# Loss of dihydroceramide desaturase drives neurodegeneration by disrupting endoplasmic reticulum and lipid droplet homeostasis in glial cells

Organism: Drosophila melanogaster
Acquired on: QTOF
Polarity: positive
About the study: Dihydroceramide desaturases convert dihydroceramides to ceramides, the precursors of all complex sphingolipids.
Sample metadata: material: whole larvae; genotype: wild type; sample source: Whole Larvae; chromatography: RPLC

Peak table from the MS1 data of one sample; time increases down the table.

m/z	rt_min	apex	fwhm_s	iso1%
1200.253	1.09	3.8e3	6	-
1120.362	1.09	3.7e3	8	-
925.986	1.09	3.7e3	3	-
1018.511	1.09	3.6e3	14	-
1549.408	1.09	3.6e3	7	-
1007.072	1.09	3.5e3	5	-
1331.778	1.09	3.3e3	4	-
1179.060	1.09	3.2e3	5	120
1167.681	1.09	3.2e3	3	-
1107.481	1.09	3.0e3	4	173
1330.919	1.09	2.7e3	3	113
1176.395	1.09	2.7e3	2	325
1179.610	1.09	2.6e3	3	-
931.883	1.09	2.5e3	3	-
1328.065	1.10	1.1e4	8	-
1233.977	1.10	1.0e4	6	-
1016.689	1.10	1.0e4	14	-
1110.682	1.10	9.6e3	6	-
1234.311	1.10	8.2e3	6	-
1230.640	1.10	8.0e3	7	-
1117.958	1.10	7.5e3	14	96
1176.616	1.10	7.5e3	6	133
1016.417	1.10	6.8e3	13	-
1107.881	1.10	6.4e3	4	-
1111.181	1.10	6.2e3	6	-
1059.255	1.10	6.0e3	6	-
1174.950	1.10	5.6e3	6	-
1010.164	1.10	5.5e3	7	-
1326.690	1.10	5.4e3	6	-
1242.285	1.10	5.3e3	12	-
1231.080	1.10	5.2e3	7	-
1164.932	1.10	5.1e3	10	-
1111.280	1.10	4.6e3	7	-
1326.336	1.10	4.5e3	8	-
1010.255	1.10	4.2e3	4	-
1325.942	1.10	4.2e3	5	85
1107.576	1.10	4.2e3	8	-
1387.215	1.10	3.8e3	8	124
1120.162	1.10	3.6e3	6	-
1326.563	1.10	3.6e3	5	88
